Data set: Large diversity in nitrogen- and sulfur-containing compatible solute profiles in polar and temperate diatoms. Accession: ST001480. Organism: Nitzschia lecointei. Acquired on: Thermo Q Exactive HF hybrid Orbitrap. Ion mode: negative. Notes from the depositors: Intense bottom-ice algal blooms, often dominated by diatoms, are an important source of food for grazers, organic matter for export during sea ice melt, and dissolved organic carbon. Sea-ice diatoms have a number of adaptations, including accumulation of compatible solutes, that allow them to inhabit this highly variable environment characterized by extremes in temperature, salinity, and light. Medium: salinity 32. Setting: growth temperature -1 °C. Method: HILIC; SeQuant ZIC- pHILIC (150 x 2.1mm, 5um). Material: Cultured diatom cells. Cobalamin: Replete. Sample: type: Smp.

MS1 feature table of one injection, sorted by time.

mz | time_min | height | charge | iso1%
499.222 | 1.96 | 3.2e5 | - | -
363.182 | 1.96 | 2.3e5 | - | -
353.234 | 1.98 | 2.5e5 | - | -
243.197 | 1.98 | 2.0e5 | - | -
171.132 | 1.98 | 1.6e5 | - | -
279.161 | 1.99 | 2.6e5 | - | -
221.118 | 1.99 | 1.3e5 | - | -
177.092 | 2.01 | 2.9e5 | - | -
214.081 | 2.01 | 2.9e5 | - | -
213.074 | 2.01 | 2.9e5 | - | -
591.249 | 2.01 | 2.3e5 | - | -
141.001 | 2.02 | 1.5e5 | - | -
61.017 | 2.04 | 5.2e5 | - | -
199.134 | 2.04 | 2.1e5 | - | -
283.637 | 2.04 | 1.0e5 | - | -
100.985 | 2.05 | 1.3e5 | - | -
61.017 | 2.07 | 5.6e5 | - | -
207.102 | 2.07 | 2.5e5 | - | -
115.003 | 2.07 | 1.5e5 | - | -
213.964 | 2.07 | 1.0e5 | - | -
87.008 | 2.07 | 8.4e4 | - | -
207.012 | 2.08 | 7.0e5 | - | -
327.218 | 2.08 | 3.2e5 | - | -
283.155 | 2.08 | 3.0e5 | - | -
112.985 | 2.08 | 2.8e5 | - | -
607.244 | 2.08 | 2.0e5 | - | -
471.191 | 2.08 | 1.5e5 | - | -
164.035 | 2.08 | 1.3e5 | - | -
111.055 | 2.08 | 1.3e5 | - | -
61.027 | 2.10 | 2.8e5 | - | -
60.980 | 2.10 | 2.0e5 | - | -
169.086 | 2.10 | 1.1e5 | - | -
205.123 | 2.13 | 1.6e5 | - | -
193.087 | 2.13 | 1.1e5 | - | -
107.035 | 2.14 | 6.1e5 | - | -
171.067 | 2.14 | 2.0e5 | - | -
145.051 | 2.14 | 1.8e5 | - | -
295.156 | 2.14 | 1.7e5 | - | -
150.066 | 2.14 | 1.3e5 | - | -
116.933 | 2.16 | 2.9e5 | - | -
146.024 | 2.16 | 1.1e5 | - | -
145.086 | 2.18 | 2.4e5 | - | -
72.008 | 2.18 | 1.3e5 | - | -
251.129 | 2.19 | 2.6e5 | - | -
82.029 | 2.19 | 2.2e5 | - | -
99.019 | 2.19 | 1.6e5 | - | -
95.024 | 2.19 | 1.5e5 | - | -
186.078 | 2.19 | 1.3e5 | - | -
163.062 | 2.19 | 1.3e5 | - | -
256.237 | 2.21 | 3.0e5 | - | -
233.118 | 2.21 | 1.8e5 | - | -
366.201 | 2.22 | 2.2e5 | - | -
137.023 | 2.22 | 1.8e5 | - | -
623.238 | 2.22 | 1.2e5 | - | -
367.213 | 2.24 | 2.3e5 | - | -
483.260 | 2.24 | 1.5e5 | - | -
277.145 | 2.24 | 1.4e5 | - | -
180.033 | 2.24 | 1.4e5 | - | -
89.042 | 2.24 | 1.4e5 | - | -
179.034 | 2.25 | 3.0e5 | - | -
129.055 | 2.25 | 2.3e5 | - | -
181.086 | 2.25 | 1.2e5 | - | -
101.023 | 2.25 | 1.0e5 | - | -
227.516 | 2.27 | 2.2e5 | - | -
146.965 | 2.28 | 3.0e5 | - | -
89.023 | 2.30 | 1.1e5 | - | -
213.074 | 2.31 | 2.6e5 | - | -
91.029 | 2.33 | 5.9e5 | - | -
383.096 | 2.33 | 5.4e5 | - | -
130.040 | 2.33 | 3.8e5 | - | -
133.051 | 2.33 | 2.7e5 | - | -
118.040 | 2.33 | 2.6e5 | - | -
134.035 | 2.33 | 2.2e5 | - | -
186.078 | 2.33 | 1.6e5 | - | -
155.071 | 2.33 | 9.1e4 | - | -
171.102 | 2.34 | 3.8e5 | - | -
239.129 | 2.34 | 1.6e5 | - | -
95.024 | 2.34 | 1.2e5 | - | -
154.087 | 2.36 | 1.7e5 | - | -
115.003 | 2.36 | 1.4e5 | - | -
145.051 | 2.38 | 2.3e5 | - | -
138.019 | 2.38 | 1.8e5 | - | -
61.002 | 2.42 | 5.4e5 | - | -
187.133 | 2.42 | 1.7e5 | - | -
117.018 | 2.42 | 1.3e5 | - | -
169.008 | 2.44 | 1.6e5 | - | -
60.869 | 2.45 | 7.0e5 | - | -
131.070 | 2.47 | 3.1e5 | - | -
60.978 | 2.47 | 2.4e5 | - | -
60.974 | 2.47 | 1.5e5 | - | -
115.039 | 2.48 | 1.6e5 | - | -
189.113 | 2.48 | 1.2e5 | - | -
120.056 | 2.50 | 5.1e5 | - | -
130.040 | 2.50 | 4.4e5 | - | -
121.051 | 2.50 | 4.1e5 | - | -
135.044 | 2.50 | 3.6e5 | - | -
171.067 | 2.50 | 3.5e5 | - | -
134.035 | 2.50 | 3.2e5 | - | -
159.067 | 2.50 | 2.6e5 | - | -
227.518 | 2.50 | 1.6e5 | - | -
137.035 | 2.50 | 1.4e5 | - | -
297.153 | 2.50 | 1.0e5 | - | -
383.208 | 2.51 | 2.3e5 | - | -
88.003 | 2.51 | 1.3e5 | - | -
60.869 | 2.53 | 6.1e5 | - | -
183.102 | 2.54 | 3.8e5 | - | -
349.203 | 2.54 | 2.6e5 | - | -
157.086 | 2.54 | 1.9e5 | - | -
88.039 | 2.54 | 1.7e5 | - | -
155.071 | 2.56 | 1.8e5 | - | -
100.985 | 2.56 | 1.4e5 | - | -
61.003 | 2.58 | 3.3e5 | - | -
239.140 | 2.58 | 1.4e5 | - | -
156.996 | 2.58 | 9.6e4 | - | -
125.035 | 2.58 | 9.1e4 | - | -
145.051 | 2.59 | 6.9e5 | - | -
92.024 | 2.59 | 6.7e5 | - | -
120.056 | 2.59 | 5.7e5 | - | -
68.013 | 2.59 | 5.3e5 | - | -
130.040 | 2.59 | 4.7e5 | - | -
136.051 | 2.59 | 4.6e5 | - | -
148.051 | 2.59 | 4.5e5 | - | -
134.035 | 2.59 | 4.5e5 | - | -
111.055 | 2.59 | 4.1e5 | - | -
186.078 | 2.59 | 3.6e5 | - | -
163.062 | 2.59 | 3.5e5 | - | -
123.055 | 2.59 | 3.3e5 | - | -
122.035 | 2.59 | 3.0e5 | - | -
147.067 | 2.59 | 2.4e5 | - | -
134.071 | 2.59 | 2.3e5 | - | -
173.082 | 2.59 | 2.1e5 | - | -
146.072 | 2.59 | 1.9e5 | - | -
121.040 | 2.59 | 1.6e5 | - | -
114.019 | 2.59 | 1.4e5 | - | -
93.008 | 2.59 | 1.3e5 | - | -
74.024 | 2.59 | 1.2e5 | - | -
118.040 | 2.61 | 3.8e5 | - | -
131.035 | 2.61 | 3.6e5 | - | -
227.515 | 2.62 | 1.9e5 | - | -
180.015 | 2.62 | 1.5e5 | - | -
173.118 | 2.64 | 5.2e5 | - | -
121.051 | 2.64 | 4.1e5 | - | -
211.097 | 2.64 | 3.6e5 | - | -
157.051 | 2.64 | 3.3e5 | - | -
149.096 | 2.64 | 3.0e5 | - | -
144.056 | 2.64 | 2.4e5 | - | -
213.074 | 2.64 | 2.4e5 | - | -
88.003 | 2.64 | 1.9e5 | - | -
243.124 | 2.64 | 1.1e5 | - | -
161.082 | 2.64 | 1.1e5 | - | -
185.082 | 2.64 | 1.0e5 | - | -
269.140 | 2.65 | 1.8e5 | - | -
129.091 | 2.65 | 1.0e5 | - | -
60.869 | 2.67 | 6.4e5 | - | -
110.035 | 2.67 | 2.6e5 | - | -
171.024 | 2.67 | 2.1e5 | - | -
87.008 | 2.67 | 1.2e5 | - | -
159.102 | 2.68 | 4.5e5 | - | -
215.049 | 2.68 | 4.2e5 | - | -
92.021 | 2.68 | 3.4e5 | - | -
163.076 | 2.68 | 2.8e5 | - | -
381.192 | 2.68 | 2.3e5 | - | -
215.129 | 2.68 | 1.8e5 | - | -
193.066 | 2.68 | 1.6e5 | - | -
169.086 | 2.68 | 1.5e5 | - | -
233.155 | 2.68 | 1.0e5 | - | -
307.155 | 2.70 | 6.9e5 | - | -
367.213 | 2.70 | 5.8e5 | - | -
365.197 | 2.70 | 5.3e5 | - | -
397.187 | 2.70 | 3.3e5 | - | -
143.070 | 2.70 | 3.2e5 | - | -
117.055 | 2.70 | 2.3e5 | - | -
61.027 | 2.71 | 3.4e5 | - | -
88.987 | 2.71 | 1.2e5 | - | -
60.967 | 2.73 | 5.9e5 | - | -
85.028 | 2.73 | 3.9e5 | - | -
165.019 | 2.73 | 3.1e5 | - | -
87.044 | 2.73 | 2.9e5 | - | -
229.144 | 2.73 | 1.5e5 | - | -
60.979 | 2.74 | 2.6e5 | - | -
102.055 | 2.74 | 2.1e5 | - | -
213.074 | 2.78 | 2.4e5 | - | -
172.957 | 2.78 | 1.2e5 | - | -
145.051 | 2.79 | 6.3e5 | - | -
92.024 | 2.79 | 5.8e5 | - | -
120.056 | 2.79 | 4.8e5 | - | -
82.029 | 2.79 | 3.7e5 | - | -
131.035 | 2.79 | 3.5e5 | - | -
68.013 | 2.79 | 3.4e5 | - | -
65.997 | 2.79 | 3.3e5 | - | -
60.947 | 2.79 | 3.1e5 | - | -
74.993 | 2.79 | 2.6e5 | - | -
99.019 | 2.79 | 2.6e5 | - | -
122.035 | 2.79 | 2.3e5 | - | -
124.051 | 2.79 | 2.1e5 | - | -
125.035 | 2.79 | 1.3e5 | - | -
72.992 | 2.79 | 1.3e5 | - | -
188.093 | 2.79 | 7.8e4 | - | -
323.151 | 2.81 | 1.4e5 | - | -
61.004 | 2.82 | 3.8e5 | - | -
